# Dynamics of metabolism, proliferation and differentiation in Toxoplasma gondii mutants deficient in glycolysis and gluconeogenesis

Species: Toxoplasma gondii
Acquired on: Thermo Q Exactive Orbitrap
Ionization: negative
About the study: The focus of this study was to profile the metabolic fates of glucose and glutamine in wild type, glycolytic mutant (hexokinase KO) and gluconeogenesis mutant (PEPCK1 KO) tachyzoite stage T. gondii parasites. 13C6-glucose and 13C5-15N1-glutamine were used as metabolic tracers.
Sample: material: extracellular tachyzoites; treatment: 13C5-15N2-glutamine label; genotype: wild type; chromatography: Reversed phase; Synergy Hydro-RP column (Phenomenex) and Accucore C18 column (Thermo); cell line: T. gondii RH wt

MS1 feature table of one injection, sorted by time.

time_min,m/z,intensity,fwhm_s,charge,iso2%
2.40,357.142,3.6e4,6,-,-
2.41,203.844,3.9e4,20,-,-
2.42,177.844,4.5e4,17,-,-
2.43,163.839,9.0e4,43,-,-
2.46,250.092,4.0e4,6,-,-
2.46,351.072,3.5e4,7,-,-
2.47,215.868,2.6e5,51,-,-
2.47,161.849,8.5e4,24,-,-
2.47,163.846,8.3e4,25,-,-
2.48,147.065,7.6e4,11,-,-
2.48,109.040,5.1e4,23,-,-
2.49,277.060,3.0e5,8,1,37
2.50,159.859,6.8e4,22,-,-
2.50,337.017,3.4e4,16,-,-
2.50,287.088,1.5e5,7,-,-
2.50,241.083,1.1e5,8,-,-
2.50,309.053,7.7e4,30,-,-
2.50,174.828,3.6e4,2,-,-
2.51,209.833,1.7e5,25,-,-
2.52,146.960,8.7e4,70,-,-
2.52,175.959,4.6e4,468,-,-
2.52,373.173,3.5e4,7,-,-
2.53,129.055,1.8e5,48,-,-
2.53,340.151,1.1e5,8,-,-
2.53,431.179,7.4e4,10,-,-
2.53,227.894,5.3e4,21,-,-
2.53,258.916,4.4e4,8,-,-
2.53,166.832,1.2e5,40,-,-
2.53,339.064,3.6e4,7,-,-
2.55,265.083,1.5e5,9,1,-
2.55,213.088,5.7e4,8,-,-
2.56,261.813,6.1e4,22,-,-
2.56,303.088,1.1e5,9,-,-
2.56,364.149,3.5e4,21,-,-
2.57,280.102,1.1e5,8,-,-
2.58,187.873,4.2e4,15,-,-
2.59,345.150,5.0e4,7,-,-
2.59,258.819,1.0e5,20,-,-
2.60,143.034,8.4e4,453,-,-
2.60,318.149,6.0e4,6,-,-
2.60,124.039,3.9e4,10,-,-
2.60,314.136,2.6e5,18,-,-
2.61,115.039,8.0e4,767,-,-
2.62,344.146,3.3e5,8,-,-
2.63,253.827,8.4e4,22,-,-
2.63,315.139,3.9e4,3,-,-
2.63,235.076,5.3e4,21,-,-
2.64,260.816,3.7e4,8,-,-
2.64,197.902,6.0e4,32,-,-
2.64,355.163,3.6e4,10,-,-
2.65,357.089,3.1e5,7,-,-
2.66,372.141,1.0e5,9,-,-
2.66,128.034,2.0e5,63,-,-
2.67,358.093,3.7e4,7,-,-
2.67,179.840,6.2e4,21,-,-
2.69,458.186,1.7e5,9,-,-
2.69,239.096,4.7e4,6,-,-
2.69,284.125,5.8e4,14,-,-
2.69,360.142,3.9e4,8,-,-
2.69,365.136,7.1e4,7,-,-
2.70,306.077,4.1e4,9,-,-
2.71,457.186,3.8e4,6,-,-
2.73,342.131,7.7e4,8,-,-
2.73,346.108,3.7e4,10,-,-
2.75,717.153,6.7e4,5,1,-
2.76,167.065,4.7e4,222,-,-
2.77,423.030,7.4e4,58,-,-
2.77,250.854,3.9e4,14,-,-
2.77,308.162,3.8e4,7,-,-
2.77,283.047,5.4e4,6,-,-
2.77,162.892,3.8e4,25,-,-
2.77,378.134,3.7e4,17,-,-
2.78,181.097,4.1e4,7,-,-
2.78,324.913,1.4e5,9,-,-
2.79,316.151,1.6e5,12,1,-
2.79,326.911,1.4e5,8,-,-
2.79,293.076,9.5e4,9,-,-
2.79,354.090,5.6e4,8,-,-
2.79,386.114,5.3e4,4,-,-
2.79,158.846,2.1e5,43,-,-
2.79,277.086,1.0e5,15,-,-
2.79,308.994,7.4e4,9,-,-
2.79,246.118,6.7e4,12,-,-
2.79,415.184,5.7e4,8,-,-
2.79,352.128,4.9e4,7,-,-
2.79,382.101,4.2e4,3,-,-
2.80,129.055,1.8e5,6,-,-
2.80,226.091,1.8e5,8,-,-
2.80,288.937,4.5e4,7,-,-
2.80,291.942,3.5e4,5,-,-
2.80,328.907,4.8e4,5,-,-
2.80,461.190,3.9e4,5,-,-
2.81,257.114,8.2e4,7,-,-
2.81,310.002,2.0e5,9,1,-
2.81,299.973,7.7e4,9,-,-
2.81,281.091,5.3e4,8,-,-
2.81,235.072,4.8e4,7,-,-
2.81,232.059,4.8e4,9,-,-
2.81,319.117,4.7e4,21,-,-
2.81,294.030,4.6e4,10,-,-
2.81,337.104,3.7e4,12,-,-
2.81,686.142,3.5e4,21,-,-
2.81,303.120,3.5e4,5,-,-
2.82,287.125,1.3e5,11,-,-
2.82,116.927,1.3e5,103,-,-
2.82,437.215,1.1e5,5,1,-
2.82,343.171,5.1e4,24,-,-
2.82,146.081,4.0e4,7,-,-
2.82,213.113,3.5e4,3,-,-
2.82,289.945,6.7e4,6,-,-
2.82,456.202,4.8e4,5,-,-
2.82,334.108,4.4e4,11,-,-
2.82,345.973,3.9e4,5,-,-
2.83,164.071,2.6e5,9,-,-
2.83,332.097,1.4e5,7,-,-
2.83,286.141,6.6e4,11,-,-
2.83,286.091,1.5e5,9,-,-
2.83,121.040,1.2e5,18,-,-
2.83,442.018,1.0e5,96,-,-
2.83,276.062,8.2e4,9,-,-
2.83,141.018,4.2e4,323,-,-
2.84,343.976,4.6e4,8,-,-
2.85,213.124,1.5e5,10,-,-
2.85,107.024,4.1e4,16,-,-
2.85,344.966,3.5e4,6,-,-
2.85,295.128,5.8e4,48,-,-
2.86,342.968,5.1e4,9,-,-
2.86,431.179,4.0e4,7,-,-
2.87,374.157,1.2e5,12,1,-
2.87,378.945,1.1e5,9,-,-
2.87,380.942,1.0e5,9,-,-
2.89,429.098,5.2e4,14,-,-
2.92,402.995,7.9e4,89,-,-
2.96,277.119,1.7e5,8,1,-
2.96,143.070,8.3e4,353,-,-
2.96,163.846,5.3e4,116,-,-
2.97,328.152,1.7e5,10,1,-
2.98,524.940,4.4e4,21,-,-
2.99,236.930,3.6e4,2,-,-
3.00,307.086,4.6e4,24,-,-
3.00,203.799,3.6e4,56,-,-
3.00,150.982,5.5e4,548,-,-
3.00,162.019,3.5e4,13,-,-
3.01,332.147,1.4e5,8,1,-
3.01,472.205,1.3e5,8,1,-
3.01,298.141,1.0e5,9,1,-
3.01,198.936,4.3e4,168,-,-
3.02,227.103,7.7e4,10,-,-
3.03,122.024,1.6e5,3,-,-
3.04,161.849,5.3e4,40,-,-
3.07,356.147,1.1e5,8,-,-
3.08,373.173,1.1e5,11,-,-
3.09,193.815,1.9e5,258,-,-
3.09,121.028,1.4e5,14,-,-
3.09,196.811,7.7e4,156,-,-
3.10,164.034,4.5e4,16,-,-
3.11,401.168,2.3e5,8,-,-
3.13,402.172,5.0e4,8,-,-
3.15,273.109,1.1e5,10,1,-
3.17,228.143,9.9e4,33,-,-
3.18,122.024,1.6e5,24,-,-
3.18,302.136,1.9e5,9,1,-
3.19,103.039,8.0e4,715,-,-
3.21,346.162,1.2e5,10,-,-
3.21,261.813,6.9e4,363,-,-
3.22,358.162,1.2e5,10,-,-
3.23,181.837,5.4e4,91,-,-
3.24,429.199,3.5e4,11,-,-
3.24,523.205,1.1e5,7,1,-
3.24,441.137,5.1e4,38,-,-
3.25,354.090,5.3e4,7,-,-
3.30,357.178,3.7e4,29,-,-
3.31,440.133,2.2e5,45,-,-
3.31,419.125,4.3e4,9,-,-
3.33,164.046,7.8e4,16,-,-
3.36,341.079,3.4e4,12,-,-
3.39,209.093,7.1e4,12,-,-
3.39,309.053,5.2e4,15,-,-
3.40,253.083,6.8e4,9,-,-
3.42,507.210,5.7e4,7,1,-
3.43,253.827,9.1e4,414,-,-
3.43,134.048,2.6e5,9,-,-
3.46,287.125,1.2e5,12,-,-
3.46,132.019,4.2e4,18,-,-
3.52,258.819,1.0e5,400,-,-
3.53,415.184,4.3e4,36,-,-
3.54,125.023,4.0e4,95,-,-
3.55,256.822,1.1e5,413,-,-
3.56,403.049,4.2e4,17,-,-
3.57,134.048,2.1e5,9,-,-
3.58,122.024,1.6e5,21,-,-
3.59,405.007,4.1e4,9,-,-
3.59,277.087,5.9e4,10,-,-
3.59,261.092,4.2e4,21,-,-
3.59,307.077,2.1e5,11,-,-
3.59,260.816,4.0e4,87,-,-
3.60,200.805,4.7e4,85,-,-
3.61,363.040,8.3e4,11,-,-
3.63,239.104,2.5e5,13,1,-
3.64,285.909,4.4e4,407,-,-
